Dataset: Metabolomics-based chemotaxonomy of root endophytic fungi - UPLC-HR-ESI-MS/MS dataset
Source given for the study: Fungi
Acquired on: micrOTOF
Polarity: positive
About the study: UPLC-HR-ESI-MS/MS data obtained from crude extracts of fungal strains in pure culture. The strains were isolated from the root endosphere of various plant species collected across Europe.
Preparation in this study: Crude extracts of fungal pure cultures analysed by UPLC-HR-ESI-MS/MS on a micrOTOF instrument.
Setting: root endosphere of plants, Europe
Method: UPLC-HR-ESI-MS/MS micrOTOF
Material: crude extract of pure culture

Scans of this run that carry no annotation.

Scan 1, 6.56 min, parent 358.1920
95.0784:41.48
95.0845:48.93
102.1277:76.61
105.0687:77.64
107.0833:47.88
111.0427:69.14
121.1052:57.47
124.1008:37.23
125.0933:58.50
138.0562:55.32
155.0794:47.88
161.1318:87.26
169.0631:64.89
170.0720:100.00
171.0590:38.31
188.1099:40.43
225.1649:44.68
253.1439:74.46
301.0971:42.55

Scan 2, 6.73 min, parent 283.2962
95.0722:31.32
95.0784:69.87
95.0845:73.49
95.0907:44.58
105.0557:34.94
107.0833:32.52
107.0899:33.74
108.8452:38.55
109.0971:39.77
109.1038:49.39
119.0730:55.42
119.0800:100.00
119.0869:80.71
119.0938:32.52
123.0348:49.39
123.0418:61.43
123.0489:44.58
135.0728:34.94
144.0980:43.38
147.1097:39.77
152.1435:31.32
157.1025:45.78
157.1104:34.94
169.0878:33.74
173.1001:38.55
173.1085:34.94
183.1003:33.74
183.1089:33.74
183.1605:32.52
183.1691:34.94
184.0296:39.77
184.0382:34.94
190.0661:32.52
200.0707:45.78
200.0797:38.55
250.1216:37.35

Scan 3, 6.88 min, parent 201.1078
95.0845:28.30
95.0907:47.17
95.0969:30.20
105.0687:92.43
107.0702:64.16
109.0971:56.59
111.0761:62.26
119.0800:88.67
128.0584:64.16
129.9845:50.93
130.0134:69.82
145.0908:100.00

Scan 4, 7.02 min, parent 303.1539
95.0722:39.75
95.0784:90.09
95.0845:100.00
95.0907:64.26
95.0969:29.15
97.0578:32.45
97.0828:39.06
97.0891:32.45
97.1078:31.13
105.0622:33.11
105.0687:41.72
107.0767:45.70
107.0833:60.25
107.0899:49.66
107.0965:32.45
109.0971:48.34
109.1038:62.89
109.1104:42.38
117.0581:29.15
117.0649:40.41
123.0348:38.40
123.0418:41.72
123.1123:34.45
123.1193:28.47
149.0494:37.08
149.0572:66.21
149.0650:51.66
149.1270:51.66
149.1348:52.98
149.1425:28.47
157.1025:27.81
159.1066:31.79
163.0724:39.06
171.1006:28.47
191.0567:47.68
191.0655:50.34

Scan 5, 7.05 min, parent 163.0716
115.0467:74.27
115.0535:100.00
115.0603:54.30
122.0506:39.99
122.0576:48.56

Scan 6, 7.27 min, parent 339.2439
95.0722:47.88
95.0784:84.03
95.0845:81.93
95.0907:55.32
99.0386:88.28
99.0450:100.00
99.0513:46.80
101.0523:52.15
101.0587:67.04
107.0767:62.74
107.0833:91.50
107.0899:78.71
107.0965:56.40
109.0640:46.80
109.0905:44.68
109.0971:84.03
109.1038:74.46
111.0427:48.93
119.0869:56.40
121.0912:57.47
121.0982:93.60
121.1052:76.61
123.1052:46.80
123.1123:76.61
123.1193:81.93
133.0946:71.29
133.1019:94.68
133.1092:77.64
133.1166:56.40
143.0935:51.07
143.1011:45.75
159.1147:52.15
159.1227:46.80
173.1336:47.88
180.0878:57.47
180.0964:48.93

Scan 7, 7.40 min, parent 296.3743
95.0722:29.13
95.0784:53.81
95.0845:52.54
95.0907:37.35
95.0969:25.32
97.0265:27.22
105.0622:56.35
107.0636:29.13
107.0899:68.36
109.1038:82.28
113.0189:43.04
113.0662:30.37
121.0982:46.19
141.0572:86.08
157.1104:32.28
169.0383:50.63
184.0641:100.00
185.0649:29.74
187.0661:26.59

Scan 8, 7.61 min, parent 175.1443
97.9671:63.04
97.9734:65.23
97.9797:28.27
101.0331:28.27
101.0395:34.79
105.0557:45.65
105.0622:100.00
105.0687:100.00
105.0752:56.54
117.0581:34.79
117.0649:43.48
119.0523:34.79
119.0592:60.89
119.0661:43.48
131.0801:41.31
131.0874:63.04
131.0946:39.14
155.8792:26.10

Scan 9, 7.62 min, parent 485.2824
102.1212:62.50
102.1277:50.00
103.1184:42.50
113.1000:41.26
120.0452:56.25
121.0982:51.27
133.0873:54.98
133.0946:79.98
133.1019:53.76
135.1023:71.24
135.1097:95.02
135.1171:63.77
145.1061:50.00
165.0410:41.26
175.0441:45.00
175.0525:43.75
203.0914:51.27
207.1023:47.51
207.1115:63.77
221.1236:51.27
221.1330:72.51
221.1424:43.75
222.0311:48.75
222.0406:51.27
227.1707:54.98
235.2045:48.75
247.1175:45.00
247.1275:46.24
251.2177:42.50
251.2277:42.50
331.1128:45.00
331.1244:45.00
411.6749:89.99
411.7265:43.75
411.7522:100.00
428.2552:45.00

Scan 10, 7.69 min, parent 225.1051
95.0784:27.61
99.0829:27.61
105.0622:100.00
107.0833:31.42
109.0308:26.66
112.9784:27.61
114.9445:28.56
118.9830:25.71
119.0869:26.66
120.0870:67.63
121.0563:36.18
121.0982:62.84
123.0348:38.09
132.9994:24.76
149.0882:33.33
151.0097:29.52
152.0182:33.33
155.0478:44.75
172.9832:27.61
208.9985:61.91
223.1017:36.18

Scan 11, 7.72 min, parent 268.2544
97.0828:25.76
97.0891:43.19
97.0953:34.08
105.0557:35.60
105.0622:38.65
107.0702:31.05
107.0767:76.51
107.0833:100.00
107.0899:75.00
107.0965:34.84
108.0516:23.49
111.0761:34.08
111.0828:31.81
131.0801:28.03
135.0802:25.00
145.0908:41.67
145.0984:52.29
145.1061:34.84
146.1023:24.24
146.1100:24.24
147.1097:42.43
147.1174:38.65
157.0547:27.27
157.0627:28.03
159.1147:35.60
159.1227:41.67
159.1307:27.27
183.1175:23.49
197.0905:27.27
197.0994:24.24
225.0792:23.49
225.0887:28.03
234.2510:26.51
239.0773:24.24
239.0872:24.24
239.1461:26.51

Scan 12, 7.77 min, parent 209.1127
103.0733:54.74
105.0687:47.17
106.0671:67.92
117.0718:49.05
121.0703:43.41
122.0085:83.01
133.0946:100.00
143.0859:45.29
145.0602:69.82
147.0404:39.62
165.0736:52.83
166.0788:98.10
170.1051:67.92
178.9986:66.02
179.0751:43.41
196.1021:67.92

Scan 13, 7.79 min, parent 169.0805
96.0717:31.42
96.0780:88.57
96.0842:100.00
96.0904:57.13
117.9599:65.72
117.9668:77.15
117.9737:48.56
120.0800:45.70
120.0870:45.70
145.9565:34.28
145.9642:25.71

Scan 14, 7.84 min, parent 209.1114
95.0474:13.93
95.0536:17.09
105.0687:100.00
107.0833:20.89
119.0869:15.19
123.0700:13.93
129.0737:24.05
135.1023:18.98
141.0647:23.41
154.0687:12.66
162.0845:15.19
166.0706:16.46
181.1035:24.05
182.0962:16.46
191.0041:16.46

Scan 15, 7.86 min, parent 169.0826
105.0687:100.00
128.0584:88.23
135.0875:41.19
143.0859:76.46
155.8792:23.54

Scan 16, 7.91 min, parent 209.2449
97.0202:25.88
97.0265:32.93
105.0687:29.42
107.0833:100.00
116.9894:41.19
119.0730:47.07
123.0348:52.93
125.0577:32.93
128.0512:32.93
132.9847:54.10
134.9990:44.70
141.0647:82.37
153.0692:60.01
154.0845:48.24
169.0961:58.84
171.1089:31.76
181.0949:35.30

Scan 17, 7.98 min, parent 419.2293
95.0784:46.85
95.0845:49.71
95.0907:32.01
97.1016:35.42
105.0687:31.42
107.0833:36.57
107.0899:40.58
109.0971:36.01
109.1038:33.15
111.0293:35.42
111.0360:42.85
111.0427:34.28
119.0730:45.14
119.0800:97.71
119.0869:100.00
119.0938:51.42
123.1123:45.70
123.1193:41.14
129.0521:45.70
129.0593:35.42
145.0984:42.29
145.1061:34.86
147.1020:30.86
147.1097:46.85
147.1174:33.15
158.9785:41.14
159.1147:45.14
159.1227:36.57
160.9706:32.57
160.9787:40.58
160.9867:32.57
169.0713:46.85
169.0796:52.00
169.0878:41.14
411.6749:43.43
411.7522:50.29

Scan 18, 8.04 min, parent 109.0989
95.6862:56.54
95.6924:100.00
95.6986:69.58

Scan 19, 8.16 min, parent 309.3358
95.0845:43.85
95.0907:33.91
96.0842:34.50
97.0891:37.43
97.0953:73.68
97.1016:86.57
97.1078:68.41
97.1141:42.70
98.0929:55.57
98.0992:100.00
98.1055:88.28
98.1118:46.19
107.0767:33.91
107.0833:38.60
109.0905:41.53
109.0971:78.37
109.1038:62.55
111.0761:46.19
111.0828:36.84
111.1163:45.61
111.1230:42.70
112.1160:33.33
121.0633:40.94
121.0703:32.74
121.0912:50.29
121.0982:73.68
121.1052:60.25
121.1122:31.01
124.1150:31.57
124.1220:33.33
126.0968:40.94
126.1039:34.50
139.1104:34.50
140.1084:38.01
140.1159:32.74
153.1242:32.74

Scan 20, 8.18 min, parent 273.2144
95.0784:53.12
95.0845:85.94
95.0907:59.38
97.0953:65.62
97.1016:76.56
97.1078:65.62
107.0767:92.19
107.0833:85.94
107.0899:59.38
109.0971:75.00
109.1038:79.69
109.1104:71.88
111.0761:70.31
111.0828:76.56
121.0563:54.69
121.0633:67.19
122.0997:57.81
135.0728:56.25
135.0802:54.69
135.1097:79.69
135.1171:100.00
135.1245:73.44
142.0621:54.69
142.0697:68.75
145.0908:75.00
145.0984:95.31
145.1061:62.50
157.0866:70.31
157.0945:73.44
161.0834:57.81
161.1237:84.38
161.1318:98.44
161.1399:54.69
173.0834:81.25
173.0918:71.88
184.0813:65.62

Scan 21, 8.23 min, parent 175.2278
95.0784:67.63
95.0845:100.00
95.0907:67.63
107.0833:38.23
117.0787:94.14
120.0522:52.93
145.0679:47.07
159.0826:97.07
160.0775:70.61

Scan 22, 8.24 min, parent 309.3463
95.0845:52.10
95.0907:66.65
95.0969:63.18
95.1031:49.32
95.1093:27.78
98.9944:26.39
99.0639:25.68
105.0687:40.28
107.0833:63.87
109.0971:100.00
111.1096:34.72
121.0982:82.62
125.1004:29.86
130.9420:23.61
135.1171:38.89
137.1325:39.58
139.0804:33.33
162.0926:27.78
171.1172:40.97
189.0430:31.25
206.1073:28.47
265.1147:27.08

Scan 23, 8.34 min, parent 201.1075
103.9650:41.53
105.0687:92.29
115.0535:33.84
118.0634:29.22
121.0982:47.68
141.0496:47.68
142.0697:49.22
188.1012:100.00
188.1273:49.22

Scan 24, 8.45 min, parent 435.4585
95.0722:33.08
95.0784:46.92
95.0845:39.99
100.0652:35.38
100.0715:46.92
100.0779:32.30
102.1341:33.08
105.0622:39.99
105.0687:36.16
109.0905:41.53
109.0971:66.16
109.1038:49.22
112.1227:39.23
113.0527:44.60
113.0594:43.85
122.0997:36.16
122.1067:36.16
123.1052:32.30
123.1123:44.60
135.1023:36.91
135.1097:67.68
135.1171:67.68
135.1245:36.16
149.1270:48.46
149.1348:44.60
151.0956:32.30
151.1424:37.70
173.1252:39.99
178.1329:36.16
214.1066:33.08
375.2153:60.79
375.2276:97.71
375.2399:100.00
375.2522:57.71
411.6749:76.90
411.7522:58.45

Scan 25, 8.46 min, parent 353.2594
95.0722:52.05
95.0784:100.00
95.0845:96.39
95.0907:52.59
97.0953:23.71
97.1016:36.08
97.1078:29.91
105.0687:47.41
107.0767:92.29
109.0971:62.89
121.0423:37.11
121.0703:25.78
121.0982:43.82
123.1123:43.31
133.0946:42.77
135.1097:55.18
161.0915:30.42
161.1237:34.01
175.1029:24.74
187.1443:25.27

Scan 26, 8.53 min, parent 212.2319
99.0323:21.09
102.1212:100.00
105.0622:38.28
119.0869:27.34
128.0656:41.41
133.1092:34.38
141.0723:25.78
143.0783:47.66
145.1061:28.12
149.0650:25.78
153.0142:19.53
154.0845:19.53
156.0854:45.31
159.0986:21.09

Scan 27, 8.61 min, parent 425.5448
105.0687:63.57
107.0833:84.57
117.0649:48.12
119.0523:89.26
119.0800:44.38
123.1123:49.07
124.0371:37.38
132.0927:42.07
145.0908:35.52
157.0945:42.07
169.0961:35.99
171.1089:39.26
173.0918:61.23
213.1598:36.45
235.1363:56.05
266.1601:42.99
267.1661:45.34
361.2375:100.00
379.2983:38.79
389.2704:68.70
407.2797:57.47
411.6749:59.81

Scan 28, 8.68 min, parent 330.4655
95.0722:26.37
95.0784:79.10
95.0845:100.00
95.0907:78.17
95.0969:33.64
98.9755:30.91
98.9818:30.91
102.0892:24.55
107.0767:27.27
107.0833:50.93
107.0899:70.90
107.0965:65.48
107.1030:39.99
109.1038:27.27
117.9944:24.55
118.0013:33.64
120.1079:24.55
130.0786:29.10
130.0858:38.18
155.0636:27.27
155.0715:27.27
161.0834:26.37
161.0915:37.28
161.0996:32.74
193.0811:38.18
193.0899:41.82
193.0988:24.55
202.0699:31.81
202.0790:43.63
202.0880:25.46
214.9718:39.09
214.9811:40.92
229.1084:26.37
255.1790:29.10
255.1892:33.64
275.1452:28.17

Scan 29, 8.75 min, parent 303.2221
95.0784:60.69
95.0845:83.59
95.0907:64.16
95.0969:31.35
105.0687:76.12
107.0833:100.00
109.0573:29.86
109.1038:34.33
117.0649:35.82
119.0800:38.31
121.0982:40.31
133.1019:39.79
135.0802:32.35
135.1097:39.79
141.0647:28.37
145.0984:72.66
159.1147:60.21
169.0961:43.77
171.1089:28.86
175.1113:94.04
183.1003:29.86
188.1534:30.35

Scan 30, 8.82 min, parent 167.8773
97.0202:48.66
97.0265:100.00
97.0328:89.21
97.0390:35.13
105.0622:29.74
105.0687:64.84
105.0752:54.05
107.1030:64.84
107.1096:64.84
117.0649:54.05
117.0718:51.37
120.0591:43.24
120.0661:37.84
151.0722:54.05
151.0800:43.24

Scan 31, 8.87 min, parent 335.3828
95.0784:41.06
95.0845:52.64
95.0907:46.31
96.0904:33.69
96.0966:37.89
96.1029:36.84
102.1277:43.16
102.1341:42.11
107.0767:69.48
107.0833:100.00
107.0899:76.86
108.0846:36.84
109.0971:53.66
109.1038:64.21
109.1104:37.89
123.1123:37.89
123.1193:57.91
123.1264:55.81
123.1334:32.64
124.1150:34.74
124.1220:38.94
145.1061:37.89
147.1020:47.36
147.1097:54.74
147.1174:32.64
149.1192:52.64
149.1270:52.64
151.1034:33.69
161.0915:46.31
161.0996:48.41
188.1447:33.69
203.0280:33.69
203.0371:39.99
203.0461:43.16
203.0552:42.11
218.1963:34.74

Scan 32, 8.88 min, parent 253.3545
95.0598:16.98
95.0660:35.79
95.0722:61.23
95.0784:88.18
95.0845:100.00
95.0907:71.58
95.0969:38.38
96.0842:16.98
97.0578:24.35
97.0640:26.56
105.0687:43.16
107.0833:69.38
109.0971:70.85
119.0938:16.60
121.0982:43.92
123.1123:94.82
133.0946:18.44
135.1171:27.29
136.1229:22.88
137.1250:28.42
169.0961:15.50

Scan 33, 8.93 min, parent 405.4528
95.0784:36.99
95.0845:44.80
95.0907:37.50
95.0969:28.64
105.0687:24.48
107.0833:100.00
108.0846:58.35
109.1038:25.51
111.0761:27.61
119.0869:26.05
121.0982:22.91
123.1123:63.53
124.1220:39.06
133.0946:65.62
134.0929:30.20
135.1097:53.66
150.1291:26.05
152.1043:27.08
212.1133:27.08
239.1166:23.96

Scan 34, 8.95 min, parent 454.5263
95.0784:62.06
95.0845:78.71
95.0907:46.29
123.0771:51.86
123.1123:64.79
126.0611:64.79
135.1171:59.28
139.0505:36.11
149.1270:50.93
185.0909:54.64
195.1073:39.82
205.0874:57.42
275.1663:36.11
278.2087:37.96
313.2514:50.93
380.3009:87.94
397.3185:61.13
398.3066:80.57
411.6749:100.00
411.7522:74.07

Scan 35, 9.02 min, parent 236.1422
95.0536:36.25
95.0722:45.00
95.0784:89.99
95.0845:96.24
95.0907:75.00
105.0622:46.24
105.0687:96.24
105.0752:89.99
105.0818:37.50
107.0833:36.25
110.0744:42.50
117.0649:45.00
119.0800:50.00
119.0869:86.23
119.0938:100.00
119.1008:73.73
121.0912:63.77
121.0982:62.50
129.0593:38.75
130.0641:52.49
130.0714:57.52
131.0437:45.00
136.0933:42.50
136.1007:37.50
142.0697:38.75
142.0773:58.74
147.0866:50.00
147.0943:45.00
148.1205:42.50
159.0826:43.75
159.0906:46.24
166.0624:53.76
166.0706:83.74
166.0788:56.25
221.9838:38.75
223.1302:38.75

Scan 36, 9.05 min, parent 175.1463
105.0622:100.00
115.0603:65.58
116.0570:44.26
117.0649:88.53
119.0800:40.99
120.1218:27.88
129.0521:39.36
131.0801:36.06
133.1019:42.63
155.1031:42.63
173.0667:29.52

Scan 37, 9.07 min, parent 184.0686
97.0703:33.33
97.0766:66.65
97.0828:56.88
97.0891:25.49
102.1212:100.00
107.0833:66.65
121.0493:62.74

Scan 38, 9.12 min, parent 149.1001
111.0360:51.37
111.0427:91.89
111.0494:100.00
111.0561:62.16
111.0628:24.33
125.1501:32.42

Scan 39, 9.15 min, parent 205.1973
105.0687:43.43
107.0439:9.96
107.0833:10.75
119.0869:6.77
121.0214:68.12
122.0295:12.35
130.0714:9.56
143.0783:9.96
145.0832:9.56
149.0184:100.00

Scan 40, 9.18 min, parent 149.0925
110.0411:59.38
110.0478:100.00
110.0544:71.88
110.0611:28.12
